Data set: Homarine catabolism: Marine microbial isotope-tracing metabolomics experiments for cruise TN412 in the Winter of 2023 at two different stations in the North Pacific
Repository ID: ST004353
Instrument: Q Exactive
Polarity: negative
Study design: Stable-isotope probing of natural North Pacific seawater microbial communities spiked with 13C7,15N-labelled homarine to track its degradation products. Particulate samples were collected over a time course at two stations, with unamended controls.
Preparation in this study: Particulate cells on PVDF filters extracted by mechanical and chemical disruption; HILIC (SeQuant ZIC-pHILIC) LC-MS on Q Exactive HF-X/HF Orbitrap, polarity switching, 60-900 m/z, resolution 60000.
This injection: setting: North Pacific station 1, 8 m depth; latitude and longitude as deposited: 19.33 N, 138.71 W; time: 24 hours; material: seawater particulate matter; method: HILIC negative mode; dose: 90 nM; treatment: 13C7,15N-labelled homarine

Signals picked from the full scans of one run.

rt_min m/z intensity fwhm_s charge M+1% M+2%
22.41 95.024 5.5e4 29 - - -
22.41 110.035 5.1e4 8 - - -
22.41 238.891 3.3e4 27 - - -
22.41 276.901 2.9e4 14 - - -
22.41 232.949 2.8e4 9 - - -
22.42 254.932 3.3e4 19 - - -
22.42 111.936 2.5e4 12 - - -
22.42 208.953 2.4e4 7 - - -
22.44 141.001 8.3e4 40 - - -
22.44 204.913 3.8e4 9 - - -
22.47 90.009 4.8e4 6 - - -
22.47 146.024 3.8e4 6 - - -
22.47 143.070 3.1e4 14 - - -
22.48 93.017 3.2e4 9 - - -
22.48 138.940 2.8e4 14 - - -
22.50 136.051 3.7e4 4 - - -
22.52 61.027 6.8e4 14 - - -
22.52 198.954 3.5e4 16 - - -
22.52 118.926 2.8e4 11 - - -
22.53 256.891 3.6e4 12 - - -
22.55 139.937 4.4e4 42 - - -
22.55 328.925 4.3e4 46 - - -
22.58 95.024 4.1e4 7 - - -
22.59 61.036 6.5e4 33 - - -
22.61 283.629 3.8e4 19 - - -
22.61 136.948 3.0e4 14 - - -
22.64 160.964 4.1e4 65 - - -
22.66 237.124 4.1e4 28 - - -
22.66 71.013 3.3e4 7 - - -
22.66 98.966 3.3e4 13 - - -
22.67 61.115 1.6e5 21 - - -
22.69 294.904 2.4e4 9 - - -
22.71 91.029 1.3e5 8 - - -
22.71 78.958 4.0e4 17 - - -
22.72 61.002 1.4e5 12 - - -
22.72 134.035 6.7e4 7 - - -
22.72 110.035 5.8e4 7 - - -
22.72 107.024 4.1e4 7 - - -
22.72 123.055 3.7e4 5 - - -
22.72 133.051 3.5e4 5 - - -
22.72 118.040 3.5e4 4 - - -
22.74 204.913 3.1e4 6 - - -
22.74 118.926 2.7e4 9 - - -
22.74 144.110 2.4e4 11 - - -
22.75 61.009 4.5e4 5 - - -
22.77 61.027 7.3e4 14 - - -
22.78 61.004 5.7e4 21 - - -
22.80 95.979 4.0e4 11 - - -
22.80 124.024 2.3e4 13 - - -
22.82 212.876 3.9e4 20 - - -
22.82 226.925 2.8e4 19 - - -
22.85 254.932 4.3e4 35 - - -
22.86 144.974 2.7e4 6 - - -
22.88 136.948 2.4e4 6 - - -
22.94 118.008 1.3e5 234 - - -
22.94 61.027 7.0e4 11 - - -
22.96 122.035 2.5e5 8 - - -
22.96 156.908 9.9e4 30 - - -
22.96 160.964 5.2e4 35 - - -
22.96 146.024 4.1e4 49 - - -
22.96 211.278 3.7e4 45 - - -
22.99 80.916 1.2e5 4 - - -
22.99 328.879 8.0e4 8 - - -
22.99 80.011 7.8e4 5 - - -
22.99 78.918 7.3e4 6 - - -
22.99 157.011 4.5e4 14 - - -
22.99 93.017 3.5e4 7 - - -
23.01 143.107 1.7e5 133 - - -
23.01 176.046 3.6e4 7 - - -
23.02 117.928 9.2e4 68 - - -
23.02 160.909 4.2e4 18 - - -
23.02 115.920 3.1e4 10 - - -
23.02 118.926 2.5e4 7 - - -
23.06 158.908 4.3e4 15 - - -
23.06 228.070 3.7e4 7 - - -
23.10 97.040 2.5e5 5 - - -
23.10 99.019 2.4e5 4 - - -
23.10 113.035 2.1e5 4 - - -
23.10 82.040 1.9e5 6 - - -
23.10 61.027 7.2e4 7 - - -
23.10 112.984 5.1e4 65 - - -
23.12 76.003 1.4e5 10 - - -
23.12 92.013 5.4e4 10 - - -
23.12 191.093 4.4e4 18 - - -
23.12 119.035 4.1e4 7 - - -
23.12 145.040 3.1e4 8 - - -
23.13 154.971 1.8e5 66 - - -
23.13 135.055 1.3e5 17 - - -
23.13 198.078 8.6e4 29 - - -
23.13 135.067 7.3e4 10 - - -
23.13 69.016 6.9e4 9 - - -
23.13 185.083 5.2e4 5 - - -
23.13 124.039 4.1e4 11 - - -
23.15 133.040 1.7e5 8 - - -
23.15 202.073 1.0e5 12 - - -
23.15 61.036 8.7e4 62 - - -
23.15 126.019 6.4e4 10 - - -
23.15 174.078 6.1e4 25 - - -
23.15 139.062 5.5e4 9 - - -
23.15 163.051 4.8e4 10 - - -
23.15 176.082 4.7e4 24 - - -
23.15 206.068 3.9e4 5 - - -
23.15 162.078 3.8e4 12 - - -
23.15 190.918 3.8e4 5 - - -
23.15 96.044 3.5e4 8 - - -
23.17 156.942 2.7e5 76 - - -
23.17 147.067 1.6e5 11 - - -
23.17 134.985 1.4e5 52 - - -
23.17 205.073 9.2e4 10 - - -
23.17 148.112 5.1e4 77 - - -
23.17 88.003 5.0e4 8 - - -
23.17 169.098 4.5e4 9 - - -
23.17 164.939 4.3e4 6 - - -
23.18 161.046 2.0e5 13 - - -
23.18 115.050 6.5e4 9 - - -
23.18 115.029 6.1e4 11 - - -
23.18 219.088 5.5e4 21 - - -
23.18 109.003 5.0e4 9 - - -
23.18 147.055 4.7e4 17 - - -
23.18 146.054 4.6e4 9 - - -
23.18 164.065 4.3e4 6 - - -
23.18 169.051 3.5e4 9 - - -
23.18 80.916 3.1e4 8 - - -
23.20 154.959 1.4e5 133 - - -
23.20 61.027 9.4e4 13 - - -
23.20 160.062 6.5e4 13 - - -
23.20 164.082 6.1e4 11 - - -
23.20 61.004 6.0e4 9 - - -
23.20 300.905 5.6e4 23 - - -
23.20 167.045 5.2e4 8 - - -
23.20 217.073 5.1e4 12 - - -
23.20 207.088 5.0e4 15 - - -
23.20 283.630 4.8e4 9 - - -
23.20 84.044 4.4e4 16 - - -
23.20 142.061 3.9e4 9 - - -
23.20 322.862 3.2e4 10 - - -
23.20 212.975 2.9e4 7 - - -
23.21 148.961 6.9e4 17 - - -
23.21 203.093 5.6e4 10 - - -
23.21 161.083 5.5e4 14 - - -
23.21 156.056 5.3e4 15 - - -
23.21 151.039 4.4e4 16 - - -
23.21 108.027 4.3e4 6 - - -
23.21 158.072 4.3e4 7 - - -
23.21 218.068 4.3e4 13 - - -
23.23 256.891 6.3e4 41 - - -
23.23 142.040 5.8e4 11 - - -
23.23 208.953 5.7e4 10 - - -
23.23 232.950 4.9e4 18 - - -
23.23 140.965 4.6e4 67 - - -
23.23 260.937 4.5e4 21 - - -
23.23 157.011 4.4e4 17 - - -
23.23 210.078 3.9e4 9 - - -
23.25 168.960 1.9e5 50 - - -
23.25 176.941 6.5e4 69 - - -
23.25 111.044 2.6e4 7 - - -
23.28 226.926 4.4e4 9 - - -
23.28 268.933 3.7e4 7 - - -
23.28 227.058 3.6e4 8 - - -
23.29 96.969 2.0e5 65 - - -
23.29 199.170 5.6e4 37 - - -
23.34 222.915 1.5e5 96 - - -
23.35 188.939 2.7e5 4 - - -
23.35 228.932 2.5e5 5 - - -
23.35 166.957 1.8e5 4 - - -
23.35 144.974 1.7e5 6 - - -
23.35 74.993 9.8e4 53 - - -
23.35 78.958 6.8e4 49 - - -
23.35 78.918 6.7e4 5 - - -
23.37 164.065 3.7e4 9 - - -
23.39 190.942 9.5e4 40 - - -
23.39 114.933 5.8e4 40 - - -
23.39 154.025 4.1e4 7 - - -
23.39 181.073 4.0e4 9 - - -
23.39 255.100 3.3e4 9 - - -
23.39 191.093 3.2e4 7 - - -
23.40 61.017 1.2e5 10 - - -
23.40 146.071 1.2e5 16 - - -
23.40 83.032 6.2e4 13 - - -
23.40 84.044 5.1e4 17 - - -
23.40 109.003 4.8e4 7 - - -
23.40 93.019 4.3e4 27 - - -
23.42 172.970 1.6e5 39 - - -
23.42 194.952 1.0e5 70 - - -
23.42 61.027 7.8e4 16 - - -
23.42 147.055 5.6e4 10 - - -
23.42 200.094 3.0e4 7 - - -
23.43 109.941 4.9e4 7 - - -
23.43 158.072 4.4e4 6 - - -
23.45 95.060 4.7e4 18 - - -
23.46 220.084 5.0e4 36 - - -
23.48 108.027 4.4e4 16 - - -
23.48 244.084 4.2e4 14 - - -
23.48 112.014 3.6e4 10 - - -
23.49 108.044 5.0e4 10 - - -
23.49 283.630 5.0e4 26 - - -
23.51 194.964 1.0e5 34 - - -
23.51 61.003 9.6e4 27 - - -
23.51 207.088 7.3e4 12 - - -
23.51 165.077 5.7e4 20 - - -
23.51 122.043 5.3e4 8 - - -
23.51 99.055 5.1e4 11 - - -
23.51 219.088 4.9e4 7 - - -
23.51 153.066 4.8e4 7 - - -
23.52 112.998 4.8e4 12 - - -
23.52 199.062 4.6e4 9 - - -
23.54 124.014 7.3e4 7 - - -
23.54 126.019 7.1e4 15 - - -
23.54 203.093 6.0e4 10 - - -
23.54 156.948 5.1e4 12 - - -
23.54 119.035 4.8e4 14 - - -
23.54 181.073 4.6e4 7 - - -
23.54 139.062 3.6e4 8 - - -
23.54 183.067 2.8e4 14 - - -
23.56 146.035 2.4e5 15 - - -
23.56 172.062 1.0e5 17 - - -
23.56 117.020 1.0e5 9 - - -
23.56 132.019 8.5e4 8 - - -
23.56 61.027 6.8e4 23 - - -
23.56 207.052 6.5e4 16 - - -
23.56 108.039 5.6e4 37 - - -
23.56 189.041 5.4e4 13 - - -
23.56 176.057 5.4e4 29 - - -
23.56 185.046 5.1e4 19 - - -
23.56 158.046 4.9e4 7 - - -
23.56 137.940 4.1e4 14 - - -
23.56 145.040 3.7e4 12 - - -
23.56 118.004 3.4e4 13 - - -
23.57 148.112 5.7e4 15 - - -
23.57 199.170 4.6e4 26 - - -
23.59 214.080 1.7e5 210 - - -
23.60 180.957 4.6e4 19 - - -
23.62 234.957 5.7e4 15 - - -
23.63 93.028 4.8e4 6 - - -
23.63 152.983 3.4e4 5 - - -
23.65 146.024 3.7e4 16 - - -
23.65 226.926 3.2e4 7 - - -
23.66 140.965 3.8e4 9 - - -
23.70 156.056 3.6e4 4 - - -
23.71 126.038 4.5e4 7 - - -
23.73 99.925 5.2e4 43 - - -
23.73 116.079 3.4e4 8 - - -
23.76 300.905 5.7e4 30 - - -
23.79 151.039 3.8e4 9 - - -
23.80 135.030 1.4e5 13 - - -
23.80 262.908 1.1e5 21 - - -
23.80 283.265 8.6e4 9 - - -
23.80 122.043 5.7e4 9 - - -
23.82 93.020 4.6e4 6 - - -
23.83 200.957 1.1e5 86 - - -
23.83 80.024 4.0e4 8 - - -
23.85 306.922 7.2e4 15 - - -
23.85 158.072 3.8e4 11 - - -
23.87 84.027 2.0e5 11 - - -
23.87 201.078 1.5e5 37 - - -
23.87 112.984 7.8e4 48 - - -
23.87 228.089 7.7e4 23 - - -
23.87 90.018 6.4e4 8 - - -
23.87 204.052 5.6e4 22 - - -
23.87 176.065 5.2e4 6 - - -
23.87 227.057 4.3e4 6 - - -
23.88 147.067 2.0e5 12 - - -
23.88 144.056 1.6e5 16 - - -
23.88 61.027 7.2e4 14 - - -
23.88 112.998 5.3e4 15 - - -
23.88 211.062 4.4e4 7 - - -
23.88 148.112 4.2e4 6 - - -
23.90 216.089 1.3e5 22 - - -
23.90 122.071 6.4e4 23 - - -
23.90 146.046 5.4e4 6 - - -
23.90 169.051 4.9e4 10 - - -
23.90 124.072 4.4e4 16 - - -
23.91 123.030 1.0e5 10 - - -
23.91 172.051 1.0e5 27 - - -
23.91 372.894 8.5e4 25 - - -
23.91 434.844 8.2e4 16 - - -
23.91 124.027 7.8e4 11 - - -
23.91 332.901 7.1e4 21 - - -
23.91 156.056 7.1e4 22 - - -
23.91 204.089 6.3e4 10 - - -
23.91 212.132 5.2e4 109 - - -
23.93 233.068 7.3e4 13 - - -
23.93 153.049 5.1e4 6 - - -
23.94 117.019 1.3e5 10 - - -
23.94 183.067 6.2e4 12 - - -
23.96 173.083 1.1e5 30 - - -
23.96 161.083 6.6e4 33 - - -
23.96 438.866 5.5e4 14 - - -
23.96 87.027 4.9e4 17 - - -
23.96 165.049 4.6e4 18 - - -
23.96 142.014 4.4e4 8 - - -
23.96 124.073 3.6e4 14 - - -
23.97 116.034 1.5e5 15 - - -
23.97 146.071 1.4e5 36 - - -
23.97 344.878 1.3e5 12 - - -
23.97 364.874 1.0e5 19 - - -
23.97 176.082 7.6e4 22 - - -
23.97 212.017 6.6e4 43 - - -
23.97 114.030 6.3e4 11 - - -
23.97 137.071 6.0e4 9 - - -
23.97 169.025 5.5e4 8 - - -
23.97 478.858 5.5e4 5 - - -
23.97 151.070 4.3e4 18 - - -
23.99 394.851 1.0e5 19 - - -
23.99 85.028 9.5e4 36 - - -
23.99 311.892 7.9e4 20 - - -
23.99 129.055 7.8e4 48 - - -
24.01 174.067 1.3e5 29 - - -
24.01 291.895 1.3e5 15 - - -
24.01 244.084 7.5e4 25 - - -
24.01 197.068 7.2e4 27 - - -
24.01 117.030 6.1e4 15 - - -
24.01 183.041 6.0e4 18 - - -
24.01 151.014 5.8e4 18 - - -
24.01 174.078 5.8e4 20 - - -
24.01 109.023 5.7e4 9 - - -
24.01 175.026 4.6e4 9 - - -
24.02 171.067 2.0e5 48 - - -
24.02 126.019 1.9e5 14 - - -
24.02 194.057 1.7e5 32 - - -
24.02 207.088 1.1e5 23 - - -
24.02 158.046 1.0e5 10 - - -
24.02 397.860 9.3e4 15 - - -
24.02 500.816 7.2e4 12 - - -
24.02 76.969 6.5e4 11 - - -
24.02 185.083 4.9e4 16 - - -
24.04 192.041 8.7e4 14 - - -
24.04 174.030 8.3e4 23 - - -
24.04 151.025 7.6e4 19 - - -
24.04 399.871 7.2e4 16 - - -
24.04 109.014 7.0e4 25 - - -
24.04 118.004 6.9e4 14 - - -
24.04 195.088 6.4e4 11 - - -
24.04 159.040 5.8e4 21 - - -
24.04 61.988 5.2e4 10 - - -
24.04 125.054 4.8e4 11 - - -
24.05 92.032 1.6e5 23 - - -
24.05 117.020 1.4e5 9 - - -
24.05 192.077 1.1e5 26 - - -
24.05 164.082 9.4e4 29 - - -
24.05 140.034 9.2e4 28 - - -
24.05 165.077 9.1e4 16 - - -
24.05 223.083 8.2e4 32 - - -
24.05 206.057 7.5e4 23 - - -
24.05 246.100 6.9e4 21 - - -
24.05 176.065 6.7e4 8 - - -
24.05 82.016 5.7e4 20 - - -
24.05 236.079 5.6e4 10 - - -
24.05 93.019 5.4e4 9 - - -
24.05 186.052 5.1e4 11 - - -
24.05 192.052 5.1e4 12 - - -
24.05 100.998 5.1e4 14 - - -
24.05 149.082 3.8e4 6 - - -
24.07 99.008 9.0e4 27 - - -
24.07 450.842 7.3e4 12 - - -
24.07 179.045 6.4e4 8 - - -
24.07 82.048 6.3e4 11 - - -
24.07 240.089 4.7e4 6 - - -
24.08 214.081 2.0e5 27 - - -
24.08 417.856 1.3e5 7 - - -
24.08 419.867 8.3e4 6 - - -
24.08 107.037 6.7e4 24 - - -
24.08 503.824 6.5e4 5 - - -
24.08 629.786 5.0e4 5 - - -
24.08 101.982 3.4e4 7 - - -
24.10 96.019 1.6e5 25 - - -
24.10 146.054 7.8e4 28 - - -
24.10 171.040 7.1e4 25 - - -
24.10 112.998 6.4e4 9 - - -
24.11 117.019 1.2e5 7 - - -
24.11 188.057 1.1e5 32 - - -
24.11 93.045 1.1e5 30 - - -
24.11 184.072 7.7e4 23 - - -
24.11 505.834 7.7e4 10 - - -
24.11 233.068 5.5e4 8 - - -
24.11 163.070 4.9e4 7 - - -
24.11 119.043 4.9e4 7 - - -
24.13 190.062 1.2e5 38 - - -
24.13 109.023 6.4e4 8 - - -
24.13 210.052 5.4e4 13 - - -
24.13 215.068 4.7e4 18 - - -
24.13 250.095 4.1e4 7 - - -
24.15 61.115 1.6e5 7 - - -
24.15 181.072 1.0e5 29 - - -
24.15 198.078 8.6e4 28 - - -
24.15 171.138 7.6e4 86 - - -
24.15 64.018 7.2e4 22 - - -
24.15 169.025 6.0e4 5 - - -
24.15 112.027 5.6e4 30 - - -
24.16 196.072 1.1e5 19 - - -
24.16 221.068 1.1e5 27 - - -
24.16 220.084 8.3e4 31 - - -
24.16 124.027 8.0e4 9 - - -
24.16 103.003 7.3e4 24 - - -
24.16 226.073 6.6e4 23 - - -
24.16 81.008 6.3e4 26 - - -
24.16 654.788 6.2e4 7 - - -
24.18 75.019 6.1e4 10 - - -
24.18 181.061 5.6e4 15 - - -
24.19 61.017 1.5e5 17 - - -
